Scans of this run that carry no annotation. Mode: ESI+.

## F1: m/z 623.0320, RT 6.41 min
(331.953, 7)
(351.957, 8)
(393.972, 15)
(413.977, 13)
(415.973, 15)
(455.990, 15)
(457.982, 5)
(475.992, 17)
(477.989, 33)
(540.007, 84)
(541.013, 8)
(558.018, 28)
(623.032, 100)

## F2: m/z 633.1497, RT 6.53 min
(73.050, 4)
(107.967, 4)
(153.051, 4)
(176.066, 4)
(184.886, 5)
(223.068, 4)
(224.065, 7)
(225.061, 13)
(286.016, 4)
(287.008, 4)
(298.082, 5)
(299.057, 5)
(300.056, 4)
(301.060, 9)
(355.066, 10)
(356.074, 7)
(357.068, 17)
(358.070, 5)
(361.029, 8)
(631.344, 5)
(631.434, 11)
(633.152, 100)

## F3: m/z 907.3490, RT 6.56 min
(124.087, 2)
(247.165, 1)
(515.187, 1)
(886.363, 1)
(907.351, 100)

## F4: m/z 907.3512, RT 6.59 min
(119.086, 2)
(124.083, 2)
(162.906, 1)
(247.168, 1)
(259.170, 1)
(338.266, 1)
(887.385, 2)
(907.352, 100)

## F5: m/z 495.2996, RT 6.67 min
(107.968, 6)
(184.886, 5)
(197.073, 4)
(237.110, 4)
(363.169, 8)
(375.180, 4)
(413.268, 6)
(414.268, 4)
(441.214, 12)
(442.223, 6)
(495.299, 100)

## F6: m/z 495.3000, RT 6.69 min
(163.071, 2)
(175.036, 1)
(184.889, 2)
(193.085, 2)
(237.103, 2)
(363.166, 2)
(364.181, 2)
(413.267, 3)
(441.219, 3)
(495.301, 100)

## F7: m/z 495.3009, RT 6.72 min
(184.889, 3)
(357.146, 3)
(363.170, 4)
(441.216, 8)
(495.299, 100)

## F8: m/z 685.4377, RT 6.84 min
(107.965, 3)
(184.889, 3)
(284.815, 2)
(299.066, 2)
(341.022, 2)
(355.070, 1)
(371.104, 2)
(523.499, 1)
(683.435, 2)
(685.436, 100)

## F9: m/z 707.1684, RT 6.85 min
(107.972, 3)
(223.064, 4)
(225.047, 6)
(269.864, 4)
(279.121, 3)
(287.007, 3)
(299.064, 10)
(300.065, 5)
(301.060, 15)
(355.066, 8)
(356.075, 6)
(357.070, 15)
(358.066, 7)
(359.026, 3)
(361.032, 7)
(371.106, 5)
(430.095, 3)
(431.085, 6)
(495.259, 3)
(607.399, 4)
(705.371, 3)
(707.169, 100)

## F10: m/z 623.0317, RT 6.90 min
(289.939, 6)
(331.954, 10)
(351.962, 4)
(373.966, 4)
(393.968, 18)
(395.969, 4)
(413.979, 11)
(415.969, 14)
(455.987, 17)
(457.981, 5)
(475.991, 21)
(477.989, 36)
(478.983, 5)
(540.006, 91)
(541.009, 11)
(558.016, 35)
(559.021, 5)
(623.032, 100)

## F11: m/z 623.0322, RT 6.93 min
(289.940, 6)
(331.953, 9)
(333.949, 6)
(351.960, 6)
(393.969, 22)
(395.967, 8)
(413.976, 17)
(415.974, 13)
(455.987, 17)
(457.985, 6)
(475.990, 18)
(477.990, 37)
(478.992, 4)
(540.006, 88)
(541.007, 9)
(558.017, 27)
(623.031, 100)

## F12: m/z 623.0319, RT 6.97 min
(184.889, 4)
(331.955, 7)
(349.963, 4)
(351.959, 10)
(353.955, 6)
(393.969, 19)
(413.977, 17)
(415.973, 13)
(455.989, 19)
(457.982, 7)
(475.995, 13)
(477.990, 39)
(540.006, 100)
(541.012, 10)
(558.017, 38)
(559.024, 5)
(623.031, 99)

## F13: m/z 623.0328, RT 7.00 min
(289.944, 6)
(291.935, 4)
(331.953, 10)
(333.947, 5)
(351.958, 9)
(393.972, 17)
(413.977, 8)
(415.974, 15)
(455.989, 18)
(457.981, 5)
(475.994, 15)
(477.989, 34)
(540.007, 91)
(541.006, 10)
(558.016, 28)
(623.030, 100)

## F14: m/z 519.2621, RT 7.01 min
(107.967, 11)
(115.077, 3)
(162.908, 3)
(178.900, 3)
(184.888, 5)
(237.105, 3)
(517.254, 3)
(517.297, 3)
(517.367, 7)
(519.263, 100)

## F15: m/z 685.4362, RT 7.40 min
(685.437, 100)

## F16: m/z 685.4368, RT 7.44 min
(685.437, 100)

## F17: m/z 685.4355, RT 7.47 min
(685.437, 100)

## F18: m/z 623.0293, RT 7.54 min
(107.965, 6)
(269.942, 4)
(289.941, 5)
(331.959, 8)
(349.958, 4)
(351.178, 5)
(351.959, 12)
(373.964, 11)
(393.971, 18)
(415.971, 22)
(455.982, 19)
(457.979, 5)
(475.991, 22)
(477.986, 29)
(540.007, 82)
(541.006, 12)
(558.015, 41)
(559.021, 6)
(602.020, 7)
(621.441, 4)
(623.032, 100)

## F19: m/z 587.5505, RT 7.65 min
(104.993, 4)
(107.966, 3)
(123.048, 2)
(137.057, 3)
(176.063, 4)
(184.888, 2)
(237.102, 2)
(295.153, 2)
(311.155, 2)
(519.271, 4)
(565.904, 2)
(579.946, 3)
(585.474, 3)
(587.547, 100)

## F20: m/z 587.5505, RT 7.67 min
(107.967, 3)
(123.041, 2)
(178.902, 2)
(184.890, 5)
(193.084, 2)
(211.092, 2)
(283.119, 3)
(312.159, 2)
(331.928, 2)
(505.336, 2)
(519.258, 2)
(565.904, 3)
(579.926, 5)
(587.548, 100)

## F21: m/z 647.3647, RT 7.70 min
(107.967, 3)
(123.043, 2)
(176.066, 2)
(184.887, 2)
(193.081, 1)
(196.993, 2)
(293.128, 1)
(323.147, 2)
(337.105, 2)
(608.414, 2)
(609.422, 2)
(647.363, 100)

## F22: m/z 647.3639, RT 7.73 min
(123.042, 3)
(196.993, 4)
(359.183, 2)
(559.522, 2)
(560.523, 2)
(608.421, 15)
(609.427, 3)
(645.363, 3)
(645.414, 2)
(647.365, 100)

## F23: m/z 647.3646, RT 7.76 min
(107.966, 7)
(269.865, 4)
(560.513, 5)
(608.425, 26)
(609.416, 10)
(645.432, 6)
(645.485, 7)
(647.364, 100)

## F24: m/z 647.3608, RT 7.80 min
(104.991, 5)
(107.965, 7)
(176.065, 11)
(196.992, 6)
(257.985, 5)
(269.865, 6)
(559.520, 10)
(608.423, 61)
(609.422, 32)
(647.363, 100)

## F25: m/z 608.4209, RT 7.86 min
(64.974, 4)
(71.982, 5)
(107.970, 6)
(123.043, 4)
(137.059, 4)
(176.064, 13)
(181.085, 4)
(184.890, 6)
(196.985, 4)
(197.077, 5)
(209.079, 4)
(318.924, 3)
(369.795, 4)
(521.264, 3)
(608.420, 100)

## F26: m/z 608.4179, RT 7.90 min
(107.968, 7)
(123.041, 6)
(151.072, 5)
(176.068, 14)
(197.077, 5)
(224.953, 5)
(237.115, 6)
(313.163, 5)
(339.144, 5)
(605.423, 8)
(608.421, 100)

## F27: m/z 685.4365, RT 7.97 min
(685.436, 100)

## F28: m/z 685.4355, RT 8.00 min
(685.308, 1)
(685.437, 100)

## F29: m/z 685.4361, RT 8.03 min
(685.436, 100)

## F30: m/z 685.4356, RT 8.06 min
(685.436, 100)

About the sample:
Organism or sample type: Bacteroides thetaiotaomicron
Mass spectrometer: impact HD
Treatment: reference chemical compound mix
Extract: methanol-water (1:1)
Medium: diluted BHI
Setting: anaerobic
Material: bacterial culture
Time: 48 h
Strain: VPI-5482
Project: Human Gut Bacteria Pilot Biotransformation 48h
